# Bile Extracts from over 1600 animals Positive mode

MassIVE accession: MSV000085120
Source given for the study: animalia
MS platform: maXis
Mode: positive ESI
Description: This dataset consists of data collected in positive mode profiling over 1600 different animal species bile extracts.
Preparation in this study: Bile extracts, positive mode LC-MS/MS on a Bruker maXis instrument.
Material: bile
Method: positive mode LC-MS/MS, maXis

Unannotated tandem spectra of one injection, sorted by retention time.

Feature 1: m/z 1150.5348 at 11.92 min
146.986 8
226.953 18
627.534 6
751.521 13
752.529 9
808.567 14
808.604 14
810.461 12
810.593 100
811.414 6
811.602 41
812.598 13
878.596 11
879.595 7

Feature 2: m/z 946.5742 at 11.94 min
146.983 68
164.992 8
226.954 8
605.544 22
625.506 7
627.535 34
628.527 18
751.531 46
752.528 18
808.583 15
809.583 8
810.594 100
811.601 53
812.594 13

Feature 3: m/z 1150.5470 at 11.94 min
146.985 10
226.954 20
430.916 9
751.519 22
752.507 9
808.587 16
809.565 10
809.594 10
810.594 100
811.601 60
812.612 19
878.588 18
879.542 10
879.599 16

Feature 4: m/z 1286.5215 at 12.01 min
226.949 13
294.942 8
362.922 15
430.890 8
540.891 10
808.547 9
808.590 10
809.578 12
810.599 100
811.534 16
811.604 42
812.602 12
878.591 36
879.596 17

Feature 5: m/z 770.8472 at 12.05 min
135.008 3
146.948 2
146.985 3
158.964 15
184.068 9
226.951 100
227.952 3
228.947 2
294.940 12
362.862 2
362.928 20
430.845 2
430.908 7
750.563 2

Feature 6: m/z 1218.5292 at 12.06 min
146.980 10
226.952 25
362.927 7
751.524 9
808.585 26
810.419 12
810.594 100
811.601 70
812.571 7
813.593 7
878.586 23
879.543 8
879.595 7
946.541 7

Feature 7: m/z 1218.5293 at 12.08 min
226.948 23
808.582 22
809.599 17
810.434 10
810.603 100
811.467 9
811.604 62
812.596 15
813.563 12
878.593 40
879.598 14
880.583 11
946.578 17
947.583 9

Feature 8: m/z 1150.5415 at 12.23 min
226.953 16
362.929 7
608.871 10
808.589 21
809.601 8
810.483 9
810.598 100
811.611 48
812.606 15
876.576 6
878.588 41
879.587 18
880.582 9
946.580 5

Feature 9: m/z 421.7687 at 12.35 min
163.016 44
181.032 27
184.072 22
189.009 24
255.065 14
274.010 14
333.145 14
335.165 62
336.163 17
337.175 40
353.175 29
355.194 100
356.181 13
357.202 17

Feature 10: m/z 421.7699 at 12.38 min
125.003 31
146.981 14
163.016 52
184.074 38
189.005 15
203.022 22
240.101 18
333.152 16
335.164 49
336.173 20
337.186 24
353.177 22
355.189 100
356.195 30

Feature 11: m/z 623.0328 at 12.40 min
290.925 8
331.944 9
351.964 12
393.969 16
413.975 17
415.971 11
455.981 18
475.990 19
477.980 35
540.005 100
541.009 9
558.017 31
559.019 11
623.033 86

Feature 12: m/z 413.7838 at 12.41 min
125.003 16
163.014 16
181.025 13
184.076 19
321.204 12
337.205 25
338.196 9
339.159 16
339.218 100
340.218 23
357.222 54
359.243 29
362.227 10
380.256 9

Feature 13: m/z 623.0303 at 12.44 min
204.971 8
289.943 9
331.955 17
351.964 11
393.969 23
413.977 15
415.969 17
455.986 19
475.990 28
477.989 36
540.004 100
541.007 12
558.017 29
623.033 89

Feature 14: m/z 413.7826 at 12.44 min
125.003 8
163.017 22
184.070 8
321.207 15
337.204 43
338.206 13
339.219 100
340.223 13
341.225 12
341.239 14
355.224 8
357.229 46
358.227 8
359.242 22

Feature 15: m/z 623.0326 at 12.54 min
289.944 9
331.951 9
351.956 9
393.966 22
413.971 13
415.972 16
455.987 20
457.985 6
475.995 22
477.987 40
540.006 100
541.006 12
558.017 34
623.031 88

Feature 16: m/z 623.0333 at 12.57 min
289.946 7
331.958 12
351.961 10
393.969 18
413.971 16
415.972 16
455.984 16
457.978 7
475.994 26
477.986 43
540.006 92
541.004 12
558.015 36
623.031 100

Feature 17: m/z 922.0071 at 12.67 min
124.036 5
301.138 27
568.925 4
621.962 5
622.029 10
922.020 100

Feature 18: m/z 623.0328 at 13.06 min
289.944 10
331.953 12
333.944 7
351.959 7
393.971 23
413.976 18
415.972 15
455.990 23
475.994 21
477.989 39
540.006 100
541.012 16
558.017 34
623.033 92

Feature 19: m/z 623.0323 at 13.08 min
289.944 9
331.954 14
351.959 9
393.969 26
413.979 16
415.977 15
455.986 23
457.986 8
475.993 22
477.987 39
540.005 100
541.009 13
558.020 37
623.032 95

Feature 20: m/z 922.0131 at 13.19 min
299.129 4
301.140 19
302.140 5
571.751 3
644.006 5
677.982 4
790.011 4
919.409 3
922.022 100

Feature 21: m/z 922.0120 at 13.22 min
301.135 14
622.034 5
644.004 3
790.004 3
922.021 100

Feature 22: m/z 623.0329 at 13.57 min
289.946 8
331.953 14
351.964 8
393.971 25
413.975 17
415.972 16
455.986 19
457.984 6
475.995 24
477.989 47
540.005 100
541.009 13
558.016 33
623.032 100

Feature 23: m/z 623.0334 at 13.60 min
331.953 15
351.961 12
393.970 28
413.977 20
415.972 14
455.987 21
457.984 10
475.993 27
477.990 40
478.993 7
540.005 100
541.005 14
558.016 32
623.031 99

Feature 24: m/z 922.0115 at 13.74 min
301.141 7
501.896 3
789.991 4
922.012 100
